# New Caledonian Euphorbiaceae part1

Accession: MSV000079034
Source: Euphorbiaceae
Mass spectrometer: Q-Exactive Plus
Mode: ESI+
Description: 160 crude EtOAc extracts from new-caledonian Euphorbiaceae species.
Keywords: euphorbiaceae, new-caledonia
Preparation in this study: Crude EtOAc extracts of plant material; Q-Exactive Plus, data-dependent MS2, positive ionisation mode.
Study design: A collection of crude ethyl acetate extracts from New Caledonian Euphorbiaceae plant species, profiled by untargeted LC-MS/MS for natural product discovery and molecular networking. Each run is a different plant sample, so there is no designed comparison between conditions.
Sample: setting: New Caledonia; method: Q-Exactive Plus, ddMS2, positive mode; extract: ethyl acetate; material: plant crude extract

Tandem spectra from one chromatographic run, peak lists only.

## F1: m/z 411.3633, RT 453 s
+++, over 50%: 189.1640 177.1639 163.1482 109.1015 95.0860 81.0705
++, 10 to 50%: 411.3627 217.1951 215.1797 203.1797 201.1639 191.1796 187.1483 175.1483 161.1326 149.1327 147.1170 137.1324 135.1169 133.1013 123.1171 121.1015 119.0858 107.0860 105.0703 97.1017 93.0704 69.0706 57.0342
+, up to 10%: 393.3524 335.1669 173.1329 145.1013 83.0861 67.0549 63.9491

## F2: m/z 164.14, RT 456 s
+++, over 50%: 164.1434 113.9639
++, 10 to 50%: 131.9743 72.9377
+, up to 10%: 107.0857 99.9484 90.9482

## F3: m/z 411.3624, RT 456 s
+++, over 50%: 189.1637 109.1014 95.0859 81.0704
++, 10 to 50%: 411.3629 203.1793 191.1794 187.1482 177.1639 175.1481 173.1322 163.1481 161.1324 159.1168 149.1325 147.1168 135.1168 133.1011 123.1169 121.1013 119.0857 107.0858 105.0703 97.1015 93.0702 83.0860 69.0705
+, up to 10%: 393.3530 271.2054 217.1951 215.1791 201.1638 145.1013 137.1323 67.0548 63.9517

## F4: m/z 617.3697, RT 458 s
+++, over 50%: 315.1227 269.1173 241.1223 185.0961 157.1014 147.0805 145.1012 137.0598 95.0860 81.0704 71.0862 69.0342 57.0706
++, 10 to 50%: 297.1121 251.1070 231.1017 227.1065 225.1269 223.1120 213.0912 203.1066 201.0915 173.0961 169.1012 161.0599 159.0805 135.0806 133.0649 121.0650 113.0236 109.1014 109.0650 105.0702 95.0496 85.1017 67.0549

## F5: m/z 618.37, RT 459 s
+++, over 50%: 315.1226 241.1223 185.0962 147.0806 137.0598 95.0860 95.0496 81.0704 71.0862 69.0341 57.0706
++, 10 to 50%: 297.1125 269.1175 251.1068 231.1021 227.1066 225.1273 223.1116 213.0912 203.1066 201.0912 175.0755 173.0962 169.1011 161.0599 159.0807 157.1013 145.1013 143.0856 133.0649 121.0651 113.0236 105.0702 85.1017 83.0861 67.0549

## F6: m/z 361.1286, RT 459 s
+++, over 50%: 361.1277 315.1225 269.1183 251.1056 241.1227 201.0913 185.0965 157.1015 137.0597 113.0239 109.0654 95.0496 69.0341
++, 10 to 50%: 297.1130 241.0862 223.1115 213.0918 199.1119 197.0961 195.0807 191.0706 175.0759 171.0805 169.1015 163.0753 161.0600 159.1172 145.1014 145.0654 123.0441 119.0858 105.0704 95.0134 93.0706 81.0705 79.0549

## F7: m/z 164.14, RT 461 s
+++, over 50%: 164.1434 113.9639
++, 10 to 50%: 131.9743 72.9377
+, up to 10%: 107.0858 90.9481

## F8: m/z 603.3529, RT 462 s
+++, over 50%: 269.1168 251.1066 241.1220 225.1272 223.1113 191.1065 177.0546 175.1115 137.0596 135.0804 123.0806 123.0442 109.0650 105.0700 95.0496
++, 10 to 50%: 279.1012 255.1010 227.1064 215.1069 211.1117 209.0955 201.0546 199.1116 195.1167 191.0701 187.0755 175.0755 163.0755 159.0803 151.0751 147.0803 125.0598 121.0652 111.0443 93.0701 81.0703

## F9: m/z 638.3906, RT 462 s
+++, over 50%: 303.1224 269.1168 251.1068 243.1019 241.1217 225.0914 223.1116 215.1064 197.0958 191.1062 191.0701 185.0959 179.0708 147.0439 95.0859 95.0496 81.0704 71.0861 57.0706
++, 10 to 50%: 297.1121 255.1015 227.1060 225.1274 213.1272 213.0909 175.1119 175.0751 169.1009 169.0856 147.0805 137.0598 125.0596 109.1015 109.0650 69.0704 67.0547

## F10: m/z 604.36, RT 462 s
+++, over 50%: 269.1167 251.1065 241.1220 225.1272 223.1112 191.1064 177.0545 175.1113 175.0753 125.0597 123.0803 123.0441 109.0650 105.0701 95.0494
++, 10 to 50%: 297.1117 279.1013 227.1062 215.1062 209.0962 207.1167 199.1114 187.0748 173.0959 159.0802 151.0752 149.0596 147.0801 137.0595 135.0803 121.0650 95.0860 93.0701 91.0545 81.0703 67.0547

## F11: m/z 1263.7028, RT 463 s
+++, over 50%: 643.3453 625.3352 581.3453 371.1468
++, 10 to 50%: 644.3506 626.3381 597.3407 582.3472 415.1367 397.1265 353.1360 331.1537 315.1201
+, up to 10%: 433.1466 372.1491 354.1401 343.1508 309.1461

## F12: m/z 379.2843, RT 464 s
+++, over 50%: 179.1065 161.0959 133.1011
++, 10 to 50%: 135.1167 121.0649 107.0857 93.0702
+, up to 10%: 197.1173 180.1098 151.1117 137.0597 123.0440 119.0856 109.1011 105.0702 95.0859 95.0496 91.0545 64.0497 57.0705

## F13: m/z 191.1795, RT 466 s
+++, over 50%: 191.1795 135.1170 121.1014 95.0860
++, 10 to 50%: 149.1326 109.1015 107.0859 97.1016 93.0703 83.0861 69.0705
+, up to 10%: 163.1483 136.1202 133.1015 123.1171 122.1046 111.1171 105.0703 96.0894 81.0704 79.0549 67.0547 57.0706 55.0550

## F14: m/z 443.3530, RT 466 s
+++, over 50%: 109.0651 97.0651
++, 10 to 50%: 383.2939 163.1484 161.1324 149.1323 147.1165 135.1167 133.1012 123.1169 123.0807 121.1014 119.0857 109.1014 107.0858 95.0859 93.0702 83.0497 81.0703 69.0705
+, up to 10%: 365.2836 203.1793 201.1637 191.1801 187.1485 175.1483 173.1322 159.1164 145.1015 137.1322 111.0805 105.0701 83.0859 79.0547 67.0548 55.0548

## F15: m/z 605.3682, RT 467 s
+++, over 50%: 253.1218 237.1271 235.1123 225.1269 211.1119 203.0699 177.0546 175.0752 159.0804 133.0647 95.0859 95.0495 81.0704 71.0861 67.0549 57.0706
++, 10 to 50%: 281.1165 263.1070 239.1058 207.1172 199.1122 197.1326 197.0958 197.0598 191.0701 185.0596 165.0907 147.0804 131.0491 121.0648 109.1016 109.0648 105.0701 93.0701 79.0547 69.0704

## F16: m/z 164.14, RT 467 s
+++, over 50%: 164.1432 113.9638
++, 10 to 50%: 131.9742 72.9376
+, up to 10%: 90.9481

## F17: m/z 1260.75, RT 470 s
+++, over 50%: 641.3684 385.1271
++, 10 to 50%: 642.3716 386.1302 341.1370
+, up to 10%: 643.3743 342.1404

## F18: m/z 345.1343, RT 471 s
+++, over 50%: 281.1175 263.1075 253.1234 239.1072 235.1129 225.1281 213.0914 211.1119 203.0707 185.0963 185.0602 175.0760 173.0603 159.0809 147.0809 123.0446 95.0499
++, 10 to 50%: 345.1339 327.1237 299.1292 237.1288 207.1173 197.0967 193.0865 187.0758 169.1021 163.0758 157.1018 145.0654 137.0599 135.0810 131.0860 121.0653 109.0655 97.0655 69.0342

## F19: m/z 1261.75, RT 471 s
+++, over 50%: 642.3716 641.3683 385.1270
++, 10 to 50%: 643.3743 386.1302 342.1402 341.1370
+, up to 10%: 387.1327

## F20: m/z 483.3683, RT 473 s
+++, over 50%: 125.0961 97.1015 57.0706
++, 10 to 50%: 189.1122 109.1014 107.0858 95.0858 85.1016 83.0860 81.0703 71.0861 69.0704 67.0548 55.0549
+, up to 10%: 483.3662 171.1013 153.0909 135.0804 126.0994 123.1174 111.0806 98.1048 93.0700 89.0600 79.0546 69.0341

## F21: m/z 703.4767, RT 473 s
+++, over 50%: 487.2664
++, 10 to 50%: 703.4771 575.3515 488.2700 391.2047 335.1471 263.1247 211.0579 207.0986 138.0285 89.0601
+, up to 10%: 557.3435 475.2660 463.2651 461.2502 445.2548 435.2371 377.1908 375.1759 349.1604 335.2193 335.1825 303.1567 295.1505 281.1351 279.1198 253.1044 247.1296 139.0367 121.1014 109.1011 95.0858 93.0703 85.0762 81.0702 67.0547

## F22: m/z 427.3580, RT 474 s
+++, over 50%: 109.1013 109.0649 97.0650 95.0858 81.0703
++, 10 to 50%: 175.1479 173.1319 163.1482 161.1321 149.1321 147.1165 137.1322 135.1166 133.1008 123.1167 121.1011 119.0853 107.0856 97.1014 93.0702 83.0859 69.0704 67.0547 57.0704 55.0549
+, up to 10%: 229.1952 203.1791 187.1485 159.1166 145.1010 123.0806 105.0698 96.0891 83.0496 79.0546 71.0860

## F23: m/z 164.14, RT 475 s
+++, over 50%: 164.1434 113.9639
++, 10 to 50%: 131.9743 72.9377
+, up to 10%: 90.9481

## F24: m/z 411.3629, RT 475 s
+++, over 50%: 109.1015 95.0860 81.0704 69.0705
++, 10 to 50%: 411.3624 393.3528 197.1327 187.1487 175.1118 173.1325 171.1169 163.1482 161.1326 159.1169 157.1013 149.1325 147.1169 145.1013 137.1324 135.1170 133.1013 131.0856 123.1172 121.1013 119.0857 111.1172 107.0858 105.0702 97.1016 93.0704 85.1017 83.0861 71.0862 67.0548 57.0706 55.0549

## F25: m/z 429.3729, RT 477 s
+++, over 50%: 311.2946 165.0909 95.0860 81.0704 69.0705
++, 10 to 50%: 393.3509 218.1042 189.1274 175.1120 173.1329 171.1170 163.1119 161.1330 159.1169 157.1015 149.1325 147.1170 145.1013 135.1169 133.1013 123.1171 121.1016 119.0857 111.1172 109.1015 109.0651 107.0859 105.0702 97.1016 97.0652 93.0704 85.1017 83.0860 71.0861 57.0706 55.0549

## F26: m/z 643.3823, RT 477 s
+++, over 50%: 643.3790 387.1416
++, 10 to 50%: 343.1517
+, up to 10%: 388.1429 386.1308 385.1251 95.0858 81.0703

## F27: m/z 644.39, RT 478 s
+++, over 50%: 387.1410
++, 10 to 50%: 644.3837 388.1450 343.1516
+, up to 10%: 387.1902 344.1575 81.0704

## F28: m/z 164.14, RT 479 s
+++, over 50%: 164.1434 113.9640
++, 10 to 50%: 131.9743 72.9377
+, up to 10%: 90.9482

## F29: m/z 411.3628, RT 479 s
+++, over 50%: 95.0858 83.0859 81.0702 69.0704
++, 10 to 50%: 393.3507 189.1637 175.1480 175.1118 173.1324 163.1478 161.1322 159.1165 157.1007 149.1324 147.1167 145.1008 138.0910 137.1322 135.1166 133.1009 131.0854 123.1167 121.1012 119.0857 109.1013 107.0856 105.0699 97.1016 93.0702 85.1015 79.0547 71.0860 67.0547 57.0706 55.0549
+, up to 10%: 187.1478

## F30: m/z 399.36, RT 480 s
+++, over 50%: 381.3524 159.1167 109.1015 95.0859 81.0703 57.0706
++, 10 to 50%: 399.3615 296.2946 227.1792 213.1640 201.1634 199.1483 187.1479 175.1483 173.1326 161.1326 149.1329 147.1166 145.1014 135.1167 133.1012 131.0856 123.1170 121.1013 119.0855 111.1173 107.0859 105.0703 97.1015 93.0702 85.1016 83.0860 71.0861 69.0705 67.0549 55.0549

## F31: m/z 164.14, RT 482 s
+++, over 50%: 164.1439
++, 10 to 50%: 113.9643 72.9379
+, up to 10%: 135.1047 131.9747 122.0719 107.0860 90.9484 81.0455

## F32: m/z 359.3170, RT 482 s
+++, over 50%: 95.0863 71.0864 57.0708
++, 10 to 50%: 109.1019 105.0705 97.1018 85.1020 83.0863 81.0707 69.0707 67.0551 63.9785 55.0551
+, up to 10%: 123.1174 122.0969 111.1175 63.9822 57.0343

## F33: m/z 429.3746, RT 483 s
+++, over 50%: 175.1123 147.1172 133.1016 109.1017 95.0862 81.0706 71.0863 69.0707 57.0707
++, 10 to 50%: 411.3638 311.2961 189.1282 179.0706 173.1331 171.1174 163.1120 161.1326 159.1171 157.1015 149.1328 145.1016 137.1328 137.0602 135.1171 123.1175 123.0809 121.1017 119.0862 111.1173 107.0861 105.0704 97.1018 93.0706 85.1019 83.0863 55.0551

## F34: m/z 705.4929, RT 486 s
+++, over 50%: 487.2668
++, 10 to 50%: 705.4884 575.3557 488.2678 463.2655 435.2344 335.2193 335.1469 295.1504 279.1204 263.1256 253.1040 211.0577 207.0992 138.0288
+, up to 10%: 559.3533 557.3417 475.2651 445.2544 423.2322 405.2198 391.2068 377.1911 363.1766 349.1631 322.1396 294.1424 247.1305 223.1313 193.0834 139.0366 95.0859 81.0703

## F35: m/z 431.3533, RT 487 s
+++, over 50%: 367.3358 311.2957 161.1327 159.1170 147.1169 145.1012 109.1015 95.0861 81.0705 57.0706
++, 10 to 50%: 241.1951 227.1791 201.1646 199.1485 187.1480 177.1274 173.1328 167.0706 163.1122 149.1326 137.1326 135.1168 133.1013 123.1172 121.1015 119.0856 107.0858 105.0706 97.1017 93.0704 85.1018 83.0862 71.0861 69.0705 67.0551 55.0550

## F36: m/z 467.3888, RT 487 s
+++, over 50%: 137.1323 95.0858 81.0703
++, 10 to 50%: 159.1166 149.1322 147.1166 145.1009 135.1166 133.1011 123.1168 121.1012 109.1013 107.0857 105.0701 93.0702 83.0859 69.0704 67.0548 57.0705
+, up to 10%: 229.1944 227.1788 215.1792 213.1638 201.1636 199.1480 189.1633 187.1478 185.1323 175.1480 173.1321 171.1164 161.1319 131.0854 119.0855 97.1014 63.9600

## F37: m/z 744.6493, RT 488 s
+++, over 50%: 74.0607 60.0451
++, 10 to 50%: 744.6518 726.6415 708.6285 298.2739 280.2637 121.1015 119.0859 109.1016 95.0860 89.0602 83.0861 81.0705 71.0862 69.0706 57.0706
+, up to 10%: 393.3519 326.2690 308.2575 263.2373 245.2263 161.1328 159.1169 157.1011 147.1173 135.1170 133.1014 123.1173 107.0858 105.0702 97.1018 93.0704 85.1017 72.0449 67.0549

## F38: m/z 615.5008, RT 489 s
+++, over 50%: 145.1013 133.1013 121.1015 119.0858 109.1017 107.0859 95.0860 93.0703 83.0861 81.0704 69.0705 67.0549
++, 10 to 50%: 319.2245 199.1488 189.1636 187.1479 185.1323 175.1476 173.1327 171.1165 161.1326 159.1169 157.1011 149.1325 147.1167 135.1169 131.0855 123.1174 105.0703 97.1016 91.0547 89.0600 79.0548 71.0861 57.0706 55.0549

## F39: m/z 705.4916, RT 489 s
+++, over 50%: 447.2357
++, 10 to 50%: 207.0993
+, up to 10%: 559.3635 448.2377 377.1944 335.1478 263.1260

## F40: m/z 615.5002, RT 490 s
+++, over 50%: 121.1014 119.0857 95.0859 93.0703 83.0860 81.0704 69.0705 67.0549
++, 10 to 50%: 215.1803 201.1638 199.1485 189.1639 187.1479 185.1322 175.1482 173.1328 171.1170 161.1326 159.1169 157.1011 149.1324 147.1168 145.1011 135.1169 133.1012 131.0858 123.1172 109.1015 107.0859 105.0702 97.1016 91.0546 79.0548 71.0862 57.0706 55.0549
